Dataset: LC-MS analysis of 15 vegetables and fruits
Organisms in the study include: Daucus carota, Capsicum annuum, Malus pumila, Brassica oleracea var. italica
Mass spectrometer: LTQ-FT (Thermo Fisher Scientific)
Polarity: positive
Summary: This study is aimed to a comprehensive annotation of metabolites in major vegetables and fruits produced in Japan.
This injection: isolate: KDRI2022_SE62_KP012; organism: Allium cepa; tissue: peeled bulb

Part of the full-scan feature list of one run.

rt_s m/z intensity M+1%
2763 660.101 2.3e5 28
2776 627.155 8.3e4 35
2785 725.410 2.1e5 43
2834 580.184 7.9e4 29
2844 534.052 1.4e5 20
2848 479.118 4.0e5 24
2853 601.075 8.2e4 -
2859 465.053 1.6e5 -
2859 673.219 1.2e5 -
2859 675.748 8.9e4 -
2859 677.019 8.8e4 -
2859 750.203 7.9e4 -
2859 612.643 7.4e4 -
2859 674.481 7.1e4 -
2862 465.102 2.2e7 23
2862 929.198 9.4e5 47
2862 303.050 8.4e5 17
2862 614.739 8.5e4 -
2862 627.156 8.0e4 -
2866 1393.287 8.7e4 -
2874 444.038 1.4e5 -
2878 692.075 1.2e5 -
2883 476.010 1.0e5 12
2887 542.112 9.5e4 -
2896 371.207 1.4e5 -
2900 225.123 6.9e4 -
2928 449.108 7.2e5 23
2940 684.150 3.2e5 33
2944 479.118 7.5e6 25
2944 317.065 1.6e6 18
2944 957.231 1.3e6 50
2944 641.172 1.3e5 35
2944 673.220 8.7e4 -
2991 566.205 2.0e5 29
2998 536.195 2.5e5 32
3005 998.101 7.6e4 -
3025 454.113 7.8e5 21
3060 456.129 9.3e5 21
3060 664.098 8.4e4 33
3065 438.175 3.2e5 25
3065 468.186 2.6e5 25
3065 259.096 8.0e4 -
3084 574.083 8.4e4 18
3096 472.174 1.1e5 26
3162 576.100 2.1e5 28
3181 565.154 5.5e5 26
3201 807.344 2.3e5 47
3201 863.992 2.1e5 101
3201 542.112 1.8e5 21
3228 486.085 3.5e5 21
3342 608.071 1.9e5 27
3416 518.057 1.1e5 23
3416 256.100 7.7e4 13
3522 530.148 1.1e5 23
3558 530.147 1.4e5 25
3845 316.284 1.0e6 19
3850 304.284 1.8e5 17
3895 316.284 1.6e6 20
3939 342.300 4.9e5 22
3985 330.300 4.1e5 21
3985 358.294 2.2e5 23
3985 340.284 8.6e4 25
4004 342.300 1.0e5 21
4022 318.300 3.7e6 21
4027 732.348 1.7e5 48
4049 342.300 2.1e5 22
4113 316.284 6.9e5 18
4113 298.274 2.1e5 19
4143 344.315 4.9e6 23
4143 758.363 1.4e5 43
4148 668.349 1.1e5 38
4197 325.041 1.3e5 13
4197 332.315 1.2e5 19
4228 342.300 6.1e5 22
4232 324.289 2.1e5 23
4236 228.195 8.9e4 13
4306 330.300 1.5e5 20
4354 325.041 8.8e4 14
4362 387.180 1.1e6 23
4362 790.379 6.7e5 49
4362 404.206 5.6e5 26
4362 811.308 2.4e5 53
4362 425.136 1.6e5 24
4362 418.222 1.5e5 26
4362 432.238 8.4e4 29
4362 409.162 7.3e4 22
4362 795.333 7.0e4 49
4368 249.206 9.4e4 16
4375 732.502 9.6e4 47
4375 346.331 9.0e4 18
4406 967.411 8.2e4 -
4406 839.161 7.5e4 -
4406 670.705 7.1e4 -
4410 253.085 2.0e7 18
4410 505.163 1.1e6 35
4410 677.020 2.2e5 -
4410 673.218 1.9e5 -
4410 614.738 1.9e5 -
4410 675.748 1.7e5 -
4410 612.644 1.7e5 -
4410 750.204 1.6e5 -
4410 843.092 1.4e5 -
4410 747.089 1.4e5 -
4410 671.962 1.1e5 -
4410 964.820 1.1e5 -
4410 610.563 9.1e4 -
4410 615.791 8.7e4 -
4410 613.694 8.7e4 -
4410 959.680 7.9e4 -
4413 650.176 2.3e5 101
4413 613.786 9.8e4 -
4413 776.720 7.6e4 -
4418 356.315 1.7e5 -
4436 277.179 1.3e5 -
4674 570.320 1.8e5 32
4714 478.292 1.0e6 25
4796 478.292 8.4e5 25
4884 546.320 7.4e4 29
4926 520.339 7.5e5 30
5025 520.339 1.4e6 29
5025 341.250 7.1e4 20
5047 454.292 5.9e5 23
5097 480.308 9.4e4 26
5194 480.308 7.0e4 25
5438 496.339 5.7e5 27
5485 522.355 9.2e4 33
5696 522.356 7.3e4 30
5864 403.232 7.8e4 19
5874 327.271 1.4e5 22
5901 324.290 2.0e5 22
5909 489.227 9.3e4 33
5913 520.270 8.0e4 32
5983 282.279 8.6e4 19
6006 624.200 1.1e5 62
6013 610.185 4.5e5 59
6018 328.286 7.9e4 21
6105 336.326 8.1e4 20
6123 666.604 3.0e5 -
6123 643.588 1.4e5 50
6131 667.607 1.6e5 40
6145 653.574 1.2e5 -
6168 326.305 8.2e5 21
6168 638.591 2.0e5 42
6168 352.321 8.5e4 22
6284 815.218 8.8e4 80
6287 850.254 1.2e6 83
6287 864.269 1.1e6 82
6287 878.285 1.1e5 83
6287 871.181 8.8e4 69
6297 282.279 1.6e5 -
